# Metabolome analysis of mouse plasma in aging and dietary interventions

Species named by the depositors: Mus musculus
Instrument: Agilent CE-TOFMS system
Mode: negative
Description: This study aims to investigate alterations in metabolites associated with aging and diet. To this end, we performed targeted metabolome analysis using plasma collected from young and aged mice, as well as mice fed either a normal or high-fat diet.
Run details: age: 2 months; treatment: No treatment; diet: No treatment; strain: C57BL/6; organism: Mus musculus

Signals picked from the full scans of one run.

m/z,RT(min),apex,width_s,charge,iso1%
61.819,15.89,1.4e3,7,-,-
61.947,15.89,1.3e3,10,-,-
94.991,15.90,1.9e3,13,-,-
61.554,15.90,1.6e3,6,-,-
62.148,15.90,1.3e3,5,-,-
60.283,15.91,5.7e3,7,-,-
62.027,15.91,2.2e3,7,-,-
61.518,15.91,1.7e3,7,-,-
89.027,15.91,1.6e3,41,-,-
119.987,15.92,6.1e3,9,-,-
58.971,15.92,4.3e3,7,-,-
60.817,15.93,2.7e3,5,-,-
61.536,15.93,1.8e3,6,-,-
152.063,15.93,1.6e3,7,-,-
179.015,15.94,2.8e3,7,-,-
118.589,15.94,1.9e3,5,-,-
118.052,15.94,1.9e3,3,-,-
124.035,15.94,1.8e3,15,-,-
61.801,15.94,1.3e3,5,-,-
58.544,15.97,3.1e3,7,-,-
167.019,15.98,2.8e3,10,-,-
137.043,15.98,1.8e3,6,-,-
121.342,15.99,1.9e3,5,-,-
92.447,16.00,2.4e3,5,-,-
92.313,16.01,3.2e3,3,-,-
121.303,16.01,2.1e3,11,-,-
118.185,16.01,1.9e3,3,-,-
92.721,16.01,1.3e3,5,-,-
121.188,16.02,2.3e3,5,-,-
61.655,16.02,1.6e3,9,-,-
61.522,16.03,1.7e3,5,-,-
77.022,16.03,1.6e3,31,-,-
61.700,16.03,1.5e3,13,-,-
121.938,16.03,1.4e3,5,-,-
61.920,16.03,1.4e3,5,-,-
92.414,16.04,2.5e3,4,-,-
61.874,16.04,1.4e3,7,-,-
121.861,16.04,1.3e3,5,-,-
121.906,16.05,1.4e3,8,-,-
62.027,16.07,2.4e3,7,-,-
118.475,16.07,1.8e3,5,-,-
61.636,16.07,1.6e3,8,-,-
119.929,16.08,6.8e3,5,-,-
120.433,16.08,4.4e3,7,-,-
134.047,16.09,2.5e3,9,-,-
118.185,16.09,2.2e3,3,-,-
106.021,16.09,2.1e3,9,-,-
118.640,16.09,1.9e3,7,-,-
344.976,16.09,1.4e3,4,-,-
58.789,16.10,4.3e3,5,-,-
58.651,16.10,4.1e3,5,-,-
58.811,16.11,4.1e3,9,-,-
121.585,16.11,1.6e3,13,-,-
121.714,16.11,1.4e3,3,-,-
61.581,16.12,1.6e3,5,-,-
58.909,16.13,4.1e3,5,-,-
118.260,16.13,2.0e3,6,-,-
60.599,16.14,3.5e3,6,-,-
65.998,16.14,1.4e3,7,-,-
92.161,16.15,6.1e3,8,-,-
120.548,16.15,3.7e3,10,-,-
92.291,16.15,3.6e3,5,-,-
194.988,16.15,3.3e3,39,-,-
120.913,16.15,2.6e3,12,-,-
61.737,16.17,1.5e3,7,-,-
120.234,16.18,6.0e3,5,-,-
61.613,16.19,1.5e3,5,-,-
120.172,16.20,7.2e3,8,-,-
61.093,16.20,3.0e3,6,-,-
344.982,16.20,1.8e3,11,-,-
94.015,16.21,4.2e3,8,-,-
120.996,16.21,2.6e3,7,-,-
91.037,16.21,1.5e3,6,-,-
60.799,16.22,2.8e3,5,-,-
120.312,16.23,5.1e3,9,-,-
120.408,16.23,4.3e3,5,-,-
92.391,16.23,2.7e3,5,-,-
92.425,16.23,2.6e3,7,-,-
124.040,16.23,1.8e3,3,-,-
61.463,16.23,1.7e3,5,-,-
61.828,16.23,1.4e3,3,-,-
178.072,16.23,1.3e3,15,-,-
60.206,16.26,6.2e3,5,-,-
682.028,16.26,1.4e3,19,-,-
146.044,16.27,3.0e3,12,-,-
94.991,16.27,1.9e3,17,-,-
60.636,16.28,3.2e3,3,-,-
344.976,16.28,1.5e3,16,-,-
118.926,16.29,1.8e3,9,-,-
152.058,16.29,1.5e3,23,-,-
60.572,16.30,3.6e3,7,-,-
58.571,16.30,3.3e3,5,-,-
294.981,16.30,2.2e3,65,-,-
118.830,16.31,1.5e3,5,-,-
120.983,16.32,2.5e3,5,-,-
118.323,16.32,2.1e3,4,-,-
118.577,16.32,1.9e3,5,-,-
118.084,16.32,1.9e3,13,-,-
118.970,16.32,1.7e3,5,-,-
60.184,16.36,6.6e3,11,-,-
119.923,16.37,7.0e3,5,-,-
106.024,16.37,1.7e3,7,-,-
141.014,16.37,1.3e3,6,-,-
92.257,16.38,4.0e3,11,-,-
92.475,16.38,2.3e3,4,-,-
92.536,16.38,2.0e3,7,-,-
120.497,16.39,3.7e3,10,-,-
94.992,16.39,2.1e3,15,-,-
77.022,16.39,1.7e3,9,-,-
61.838,16.39,1.4e3,7,-,-
121.727,16.39,1.4e3,3,-,-
60.147,16.40,7.2e3,5,-,-
58.914,16.40,3.9e3,5,-,-
120.951,16.40,2.4e3,7,-,-
682.020,16.40,1.3e3,6,-,-
134.044,16.41,3.1e3,25,-,-
119.987,16.42,6.5e3,8,-,-
62.126,16.42,1.4e3,5,-,-
122.144,16.42,1.3e3,12,-,-
124.035,16.43,2.0e3,13,-,-
58.811,16.44,4.1e3,5,-,-
61.321,16.44,2.0e3,7,-,-
123.989,16.44,1.7e3,21,-,-
58.677,16.46,4.1e3,7,-,-
682.029,16.46,1.5e3,10,-,-
62.093,16.46,1.3e3,9,-,-
60.455,16.49,4.1e3,5,-,-
92.313,16.49,3.5e3,8,-,-
60.545,16.50,3.7e3,3,-,-
122.112,16.50,1.3e3,12,-,-
118.488,16.51,1.9e3,7,-,-
118.964,16.51,1.7e3,15,-,-
121.804,16.51,1.4e3,9,-,-
58.482,16.52,2.0e3,5,-,-
121.842,16.52,1.4e3,13,-,-
119.929,16.53,6.9e3,7,-,-
144.990,16.53,2.4e3,7,-,-
121.418,16.53,1.7e3,7,-,-
124.040,16.54,1.8e3,4,-,-
118.926,16.54,1.7e3,5,-,-
61.860,16.54,1.4e3,7,-,-
120.887,16.56,2.6e3,3,-,-
294.987,16.56,2.2e3,5,-,-
118.008,16.56,1.9e3,5,-,-
196.046,16.57,2.6e3,13,-,-
120.983,16.57,2.5e3,11,-,-
61.385,16.57,1.9e3,6,-,-
60.184,16.58,6.6e3,15,-,-
60.822,16.58,2.8e3,5,-,-
256.049,16.58,1.9e3,11,-,-
61.509,16.58,1.7e3,5,-,-
61.176,16.59,2.3e3,7,-,-
58.980,16.60,3.9e3,6,-,-
122.979,16.60,2.4e3,5,-,-
120.536,16.61,3.7e3,5,-,-
122.975,16.61,3.1e3,9,-,-
389.104,16.61,2.3e3,9,-,-
62.027,16.61,2.3e3,5,-,-
61.536,16.61,1.6e3,7,-,-
195.052,16.62,3.8e3,12,-,-
61.445,16.62,1.7e3,9,-,-
118.387,16.63,1.9e3,3,-,-
118.779,16.63,1.6e3,7,-,-
120.433,16.64,4.1e3,4,-,-
60.890,16.66,2.7e3,7,-,-
58.731,16.67,4.0e3,9,-,-
61.258,16.67,2.2e3,6,-,-
61.572,16.67,1.7e3,4,-,-
60.213,16.68,6.3e3,5,-,-
194.988,16.69,3.1e3,39,-,-
121.457,16.69,2.0e3,5,-,-
106.024,16.69,1.9e3,41,-,-
60.166,16.70,6.8e3,15,-,-
60.736,16.70,3.0e3,5,-,-
118.926,16.70,1.8e3,5,-,-
60.373,16.71,4.6e3,4,-,-
58.766,16.71,4.0e3,5,-,-
121.495,16.71,1.8e3,15,-,-
92.257,16.73,4.1e3,5,-,-
682.021,16.73,1.3e3,4,1,52
151.029,16.75,2.4e3,10,-,-
118.362,16.75,1.9e3,5,-,-
61.545,16.75,1.7e3,4,-,-
89.027,16.76,1.6e3,134,-,-
62.028,16.77,2.3e3,14,-,-
91.036,16.77,1.9e3,7,-,-
118.970,16.77,1.7e3,10,-,-
77.023,16.77,1.6e3,14,-,-
66.000,16.77,1.6e3,29,-,-
150.043,16.77,1.4e3,6,-,-
233.064,16.78,4.8e3,8,-,-
122.036,16.79,2.5e3,4,-,-
61.618,16.79,1.6e3,6,-,-
58.624,16.80,3.5e3,5,-,-
247.064,16.81,1.4e3,14,-,-
94.016,16.82,5.0e3,238,-,-
60.908,16.82,2.5e3,6,-,-
666.024,16.82,1.9e3,651,-,-
124.035,16.82,1.9e3,7,-,-
344.983,16.82,1.5e3,11,-,-
92.285,16.83,3.6e3,4,-,-
120.945,16.83,2.7e3,6,-,-
121.175,16.83,2.4e3,5,-,-
294.987,16.83,2.1e3,6,-,-
120.172,16.85,7.0e3,5,-,-
94.992,16.85,2.0e3,68,-,-
121.662,16.86,1.5e3,7,-,-
92.291,16.87,3.5e3,5,-,-
92.503,16.87,2.2e3,5,-,-
233.068,16.88,4.6e3,12,-,-
118.109,16.88,1.8e3,5,-,-
61.089,16.89,2.8e3,7,-,-
60.166,16.91,6.7e3,7,-,-
65.996,16.92,1.4e3,7,-,-
75.980,16.93,2.5e3,242,-,-
58.669,16.95,3.9e3,5,-,-
121.964,16.96,1.4e3,5,-,-
58.941,16.98,4.9e3,11,-,-
60.464,16.98,4.0e3,9,-,-
121.252,16.98,2.0e3,8,-,-
73.028,16.98,1.3e3,21,-,-
118.374,16.99,2.0e3,3,-,-
66.001,16.99,1.4e3,5,-,-
123.989,17.00,1.6e3,21,-,-
682.022,17.00,1.4e3,15,-,-
178.066,17.00,1.3e3,5,-,-
344.977,17.01,1.5e3,18,-,-
62.023,17.02,2.4e3,7,-,-
92.598,17.02,1.8e3,4,-,-
118.792,17.02,1.7e3,6,-,-
58.820,17.05,3.9e3,5,-,-
118.267,17.05,2.0e3,6,-,-
61.454,17.05,1.8e3,8,-,-
121.611,17.05,1.5e3,5,-,-
77.023,17.06,2.2e3,5,-,-
121.893,17.06,1.4e3,6,-,-
118.399,17.08,1.8e3,5,-,-
118.830,17.08,1.5e3,6,-,-
121.867,17.08,1.4e3,5,-,-
120.689,17.09,3.1e3,5,-,-
60.790,17.09,2.9e3,4,-,-
60.835,17.09,2.7e3,3,-,-
150.047,17.09,1.6e3,65,-,-
61.865,17.09,1.4e3,7,-,-
92.268,17.10,3.8e3,9,-,-
120.996,17.11,2.4e3,5,-,-
121.700,17.11,1.4e3,7,-,-
118.172,17.12,2.0e3,5,-,-
92.246,17.15,4.1e3,9,-,-
61.093,17.15,3.0e3,8,-,-
120.778,17.15,2.8e3,7,-,-
144.995,17.17,2.4e3,122,-,-
89.024,17.17,1.3e3,9,-,-
121.803,17.18,1.4e3,5,-,-
61.746,17.20,1.4e3,7,-,-
65.999,17.20,1.4e3,15,-,-
61.627,17.21,1.7e3,9,-,-
118.552,17.22,2.0e3,8,-,-
92.620,17.22,1.7e3,6,-,-
123.993,17.22,1.7e3,15,-,-
72.996,17.22,1.4e3,73,-,-
58.552,17.23,3.2e3,9,-,-
124.035,17.23,2.1e3,22,-,-
123.989,17.23,1.7e3,9,-,-
92.290,17.25,3.4e3,7,-,-
120.676,17.25,3.0e3,5,-,-
61.509,17.27,1.8e3,5,-,-
122.041,17.28,2.6e3,5,-,-
120.830,17.28,2.6e3,5,-,-
118.463,17.28,1.9e3,5,-,-
58.700,17.29,4.1e3,6,-,-
194.988,17.29,3.1e3,7,-,-
61.199,17.29,2.2e3,4,-,-
92.469,17.29,2.1e3,6,-,-
62.121,17.29,1.3e3,7,-,-
121.894,17.29,1.3e3,5,-,-
59.954,17.30,7.3e3,3,-,-
60.229,17.30,6.1e3,5,-,-
58.766,17.30,4.2e3,5,-,-
120.414,17.30,4.2e3,7,-,-
61.089,17.32,3.2e3,5,-,-
61.554,17.34,1.6e3,7,-,-
61.755,17.34,1.4e3,6,-,-
60.704,17.35,3.1e3,9,-,-
77.023,17.35,2.1e3,11,-,-
61.426,17.35,1.7e3,5,-,-
117.945,17.35,1.3e3,3,-,-
92.190,17.37,4.6e3,3,-,-
66.001,17.37,1.4e3,4,-,-
61.773,17.38,1.5e3,8,-,-
58.780,17.40,4.1e3,5,-,-
118.172,17.41,1.9e3,9,-,-
58.864,17.42,4.0e3,4,-,-
92.783,17.42,1.3e3,5,-,-
118.121,17.44,2.0e3,3,-,-
121.470,17.44,1.8e3,8,-,-
62.088,17.44,1.4e3,7,-,-
134.043,17.45,3.0e3,72,-,-
62.027,17.45,2.3e3,5,-,-
60.166,17.46,6.8e3,8,-,-
60.184,17.46,6.4e3,8,-,-
92.257,17.47,3.9e3,5,-,-
60.554,17.47,3.6e3,4,-,-
120.791,17.48,2.7e3,4,-,-
121.444,17.48,1.8e3,4,-,-
61.189,17.49,2.4e3,7,-,-
121.277,17.49,2.1e3,7,-,-
118.856,17.49,1.6e3,5,-,-
123.990,17.49,1.5e3,4,-,-
92.313,17.50,3.4e3,13,-,-
106.021,17.50,1.8e3,8,-,-
121.611,17.50,1.6e3,7,-,-
91.037,17.50,1.5e3,9,-,-
77.022,17.50,1.3e3,5,-,-
92.247,17.51,4.0e3,6,-,-
61.290,17.51,2.0e3,5,-,-
150.047,17.51,1.6e3,75,-,-
61.623,17.51,1.6e3,3,-,-
344.976,17.51,1.4e3,37,-,-
61.733,17.52,1.4e3,7,-,-
120.172,17.54,7.0e3,13,-,-
120.242,17.54,5.8e3,5,-,-
120.670,17.54,3.0e3,7,-,-
92.224,17.56,4.2e3,5,-,-
92.291,17.56,3.5e3,5,-,-
118.084,17.56,1.9e3,6,-,-
118.330,17.56,1.8e3,5,-,-
60.844,17.57,2.7e3,7,-,-
120.427,17.59,4.4e3,5,-,-
60.962,17.59,2.4e3,6,-,-
118.451,17.59,1.9e3,6,-,-
117.921,17.60,1.4e3,7,-,-
60.763,17.61,2.8e3,5,-,-
124.035,17.61,2.0e3,5,-,-
118.958,17.61,1.8e3,5,-,-
121.142,17.64,2.6e3,6,-,-
60.626,17.65,3.4e3,5,-,-
194.988,17.66,3.4e3,18,-,-
60.740,17.67,3.1e3,8,-,-
118.894,17.67,1.6e3,6,-,-
117.946,17.67,1.4e3,4,-,-
120.472,17.69,4.2e3,7,-,-
61.445,17.69,1.8e3,6,-,-
121.496,17.69,1.7e3,3,-,-
61.618,17.69,1.6e3,5,-,-
58.967,17.70,4.5e3,3,-,-
118.336,17.70,1.8e3,5,-,-
92.671,17.70,1.4e3,5,-,-
157.125,17.71,1.8e3,17,-,-
60.166,17.72,6.7e3,10,-,-
124.040,17.72,1.8e3,10,-,-
92.312,17.74,3.4e3,8,-,-
118.406,17.74,1.9e3,5,-,-
92.592,17.74,1.7e3,5,-,-
121.848,17.74,1.3e3,7,-,-
682.025,17.75,1.4e3,77,-,-
117.965,17.76,1.6e3,8,-,-
121.739,17.77,1.5e3,5,-,-
124.034,17.78,2.0e3,5,-,-
60.319,17.80,5.0e3,4,-,-
121.604,17.80,1.7e3,4,-,-
118.926,17.81,1.8e3,10,-,-
194.993,17.83,2.9e3,9,-,-
294.981,17.83,2.0e3,11,-,-
121.360,17.83,2.0e3,5,-,-
58.945,17.84,4.7e3,6,-,-
61.139,17.84,2.7e3,5,-,-
61.399,17.84,1.9e3,5,-,-
118.021,17.84,1.8e3,7,-,-
61.586,17.85,1.6e3,6,-,-
58.887,17.86,4.0e3,8,-,-
106.024,17.87,2.1e3,45,-,-
94.995,17.87,1.5e3,4,-,-
60.554,17.88,3.6e3,7,-,-
121.842,17.88,1.4e3,5,-,-
60.781,17.89,2.9e3,5,-,-
61.281,17.90,2.1e3,5,-,-
118.438,17.90,1.9e3,7,-,-
344.983,17.91,1.3e3,10,-,-
194.988,17.94,3.3e3,30,-,-
344.976,17.94,1.4e3,17,-,-
120.842,17.95,2.7e3,11,-,-
92.363,17.95,2.6e3,4,-,-
94.992,17.95,2.1e3,21,-,-
118.596,17.95,1.9e3,9,-,-
60.455,17.96,4.2e3,7,-,-
58.864,17.97,4.2e3,7,-,-
61.924,17.97,1.4e3,7,-,-
58.811,17.99,4.1e3,5,-,-
60.917,18.00,2.4e3,7,-,-
61.253,18.00,2.0e3,7,-,-
124.039,18.00,1.8e3,5,-,-
61.901,18.00,1.4e3,4,-,-
61.956,18.00,1.3e3,4,-,-
60.184,18.01,6.6e3,14,-,-
120.318,18.01,5.0e3,5,-,-
92.223,18.01,4.5e3,8,-,-
118.971,18.01,1.6e3,7,-,-
92.659,18.01,1.5e3,5,-,-
120.203,18.03,7.1e3,8,-,-
